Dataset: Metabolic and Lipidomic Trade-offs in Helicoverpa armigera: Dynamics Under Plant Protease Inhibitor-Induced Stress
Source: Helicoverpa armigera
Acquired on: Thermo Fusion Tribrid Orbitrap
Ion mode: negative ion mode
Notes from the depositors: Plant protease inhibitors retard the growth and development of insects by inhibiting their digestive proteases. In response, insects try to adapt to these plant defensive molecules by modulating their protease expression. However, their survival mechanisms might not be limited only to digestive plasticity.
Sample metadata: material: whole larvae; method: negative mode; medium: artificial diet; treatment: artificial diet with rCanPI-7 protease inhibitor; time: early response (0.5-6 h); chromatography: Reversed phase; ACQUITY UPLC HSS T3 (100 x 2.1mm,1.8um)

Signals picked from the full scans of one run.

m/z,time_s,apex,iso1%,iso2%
771.5143,503,3.9e4,-,-
839.5015,503,2.6e4,46,-
500.8521,503,2.4e4,-,-
860.8469,503,2.4e4,-,-
907.4893,503,1.6e4,59,-
1150.4527,503,1.5e4,-,-
740.8463,503,1.5e4,-,-
595.4342,503,1.4e4,41,-
638.8241,503,1.4e4,-,-
928.8342,503,1.2e4,-,-
444.8907,505,4.1e4,-,-
1014.4781,505,3.0e4,-,-
469.9125,505,2.4e4,-,-
364.8774,505,1.5e4,-,-
807.4722,505,1.2e4,-,-
622.7925,505,1.1e4,-,-
808.4744,505,1.0e4,-,-
723.5532,505,9.7e3,-,-
649.4213,505,9.0e3,-,-
238.9315,507,4.3e4,-,-
376.9033,507,3.2e4,-,-
240.9286,507,1.5e4,-,-
374.9062,509,9.3e4,-,-
306.9189,509,8.7e4,-,-
721.5260,509,8.4e4,42,12
399.1841,509,6.6e4,17,-
627.4395,509,6.3e4,36,29
666.4531,509,5.1e4,45,-
590.4508,509,4.0e4,-,-
361.1629,509,3.2e4,17,-
428.1868,509,3.0e4,25,-
654.4586,509,2.6e4,-,-
710.4845,509,2.3e4,-,-
236.1052,509,2.0e4,-,-
409.1924,509,1.7e4,-,-
332.9216,509,1.7e4,-,-
377.0855,509,1.6e4,-,-
553.4472,509,1.4e4,-,-
554.8052,509,1.4e4,-,-
603.4049,509,1.4e4,-,-
751.4456,509,1.3e4,-,-
351.2514,509,1.0e4,-,-
599.3619,509,9.6e3,-,-
310.1739,509,9.0e3,-,-
387.1141,511,5.8e4,-,-
609.4736,511,3.8e4,40,-
1081.4619,511,3.4e4,52,31
807.5240,511,3.0e4,45,-
683.4656,511,2.9e4,64,29
809.4882,511,2.9e4,-,-
461.1440,511,2.8e4,-,-
1149.4491,511,2.6e4,-,-
473.2824,511,2.6e4,29,-
341.1086,511,2.4e4,-,-
381.1949,511,2.3e4,-,-
329.2695,511,1.9e4,-,-
465.3406,511,1.8e4,-,-
470.1974,511,1.8e4,-,-
583.4580,511,1.7e4,-,-
458.1445,511,1.7e4,-,-
459.1427,511,1.6e4,-,-
603.4394,511,1.5e4,-,-
630.4587,511,1.5e4,-,-
455.1453,511,1.4e4,-,-
790.5223,511,1.3e4,-,-
390.9010,511,1.2e4,-,-
708.4693,511,1.1e4,-,-
659.4662,511,1.1e4,-,-
460.1450,511,1.1e4,-,-
458.8881,511,1.1e4,-,-
257.0517,511,1.1e4,-,-
468.8964,512,4.8e4,-,-
536.8840,512,4.2e4,-,-
926.5248,512,3.6e4,29,-
747.5149,512,3.3e4,59,-
265.1478,512,3.2e4,-,-
645.4848,512,2.9e4,41,-
311.1685,512,2.1e4,-,-
864.5973,512,2.0e4,49,-
815.5020,512,1.9e4,-,-
325.1840,512,1.9e4,-,-
339.2000,512,1.8e4,-,-
789.5159,512,1.5e4,-,-
743.5104,512,1.5e4,-,-
421.3089,512,1.4e4,-,-
659.5253,512,1.3e4,-,-
691.4790,512,1.2e4,-,-
681.4498,512,1.2e4,53,-
555.2135,512,1.1e4,-,-
487.2265,512,1.1e4,-,-
951.4763,512,1.1e4,-,-
593.3759,512,9.8e3,-,-
329.1523,512,8.9e3,-,-
589.9011,514,3.0e4,-,-
400.9090,514,2.9e4,-,-
447.3478,514,2.0e4,-,-
947.4949,514,2.0e4,42,-
486.8179,514,1.6e4,-,-
1015.4833,514,1.5e4,-,-
883.4890,514,1.4e4,49,-
1000.6150,516,5.2e4,60,21
506.2428,516,2.1e4,-,-
829.4880,516,1.8e4,-,-
409.2050,516,1.8e4,-,-
458.8789,516,1.0e4,-,-
773.5305,518,6.2e4,55,-
879.5030,518,4.9e4,48,-
1097.5795,518,4.2e4,62,-
841.5176,518,4.1e4,47,-
909.5051,518,2.8e4,52,-
1039.6281,518,2.8e4,54,-
309.2799,518,2.6e4,-,-
1055.6137,518,2.3e4,78,-
983.5864,518,2.2e4,74,-
977.4919,518,2.0e4,-,-
1019.5629,518,1.7e4,-,-
1199.8704,518,1.2e4,-,-
1046.4824,518,1.1e4,-,-
769.4598,519,1.7e4,-,-
359.1531,519,1.4e4,-,-
1075.5816,521,4.2e4,76,34
730.5033,521,3.2e4,43,-
860.5660,521,3.0e4,49,-
701.4727,521,2.4e4,35,-
763.4989,521,2.1e4,48,-
454.9267,521,1.5e4,-,-
590.9022,521,1.4e4,-,-
657.4843,521,1.3e4,43,-
523.0890,521,1.3e4,-,-
603.4513,521,1.2e4,-,-
1043.5115,521,1.2e4,77,-
427.2152,521,1.0e4,-,-
557.2402,521,9.7e3,-,-
565.4473,523,6.4e4,-,-
818.5558,523,5.0e4,50,-
816.5398,523,3.4e4,52,-
728.4877,523,3.2e4,44,-
991.4772,523,2.1e4,-,-
1059.4650,523,2.0e4,-,-
597.3925,523,1.2e4,-,-
1127.4525,523,1.1e4,-,-
588.1701,523,1.0e4,-,-
691.5031,525,4.3e4,37,-
978.5301,525,1.7e4,57,-
777.4169,525,1.7e4,40,-
795.4753,525,1.1e4,66,-
809.4878,527,3.0e4,56,-
910.5424,527,2.6e4,65,-
804.4824,527,1.5e4,-,-
439.3217,527,1.4e4,-,-
662.8295,527,1.2e4,-,-
1046.5165,527,1.1e4,-,-
786.8432,527,1.1e4,-,-
1048.5316,527,1.1e4,-,-
828.4822,527,9.0e3,-,-
756.5190,528,7.5e4,45,11
607.4215,528,3.2e4,40,-
782.8310,528,3.2e4,-,-
718.8556,528,2.2e4,-,-
912.5585,528,1.8e4,54,-
727.4878,528,1.8e4,-,-
691.4041,528,1.6e4,-,-
713.2926,528,1.2e4,-,-
863.4626,528,1.0e4,-,-
892.4925,528,9.8e3,-,-
691.3108,528,9.8e3,-,-
724.8724,530,7.8e4,14,-
693.4946,530,6.4e4,42,-
623.3235,530,3.2e4,37,-
604.8715,530,3.0e4,-,-
613.3873,530,2.8e4,44,25
566.4508,530,2.5e4,-,-
672.8590,530,2.1e4,-,-
807.4719,530,1.7e4,63,-
980.5455,530,1.5e4,-,-
751.4878,530,1.5e4,52,-
819.4751,530,1.2e4,-,-
428.9612,530,1.1e4,-,-
479.3564,530,9.4e3,-,-
714.8435,532,4.6e4,-,-
736.5189,532,1.7e4,-,-
870.5285,532,1.1e4,-,-
633.4356,532,9.6e3,-,-
707.3986,534,8.9e4,39,-
539.3410,534,4.7e4,33,-
619.4214,534,2.3e4,-,-
775.3851,534,1.4e4,-,-
1045.4794,534,1.3e4,-,-
1113.4664,534,1.1e4,-,-
850.4645,534,1.0e4,-,-
831.4877,534,1.0e4,-,-
782.4763,536,5.6e4,57,16
656.4015,536,4.5e4,27,-
780.4822,536,2.6e4,39,-
753.3888,536,1.5e4,-,-
391.8964,536,9.8e3,-,-
661.3935,536,9.4e3,-,-
957.4655,537,7.0e4,48,18
1025.4530,537,5.1e4,56,18
1093.4401,537,4.1e4,44,-
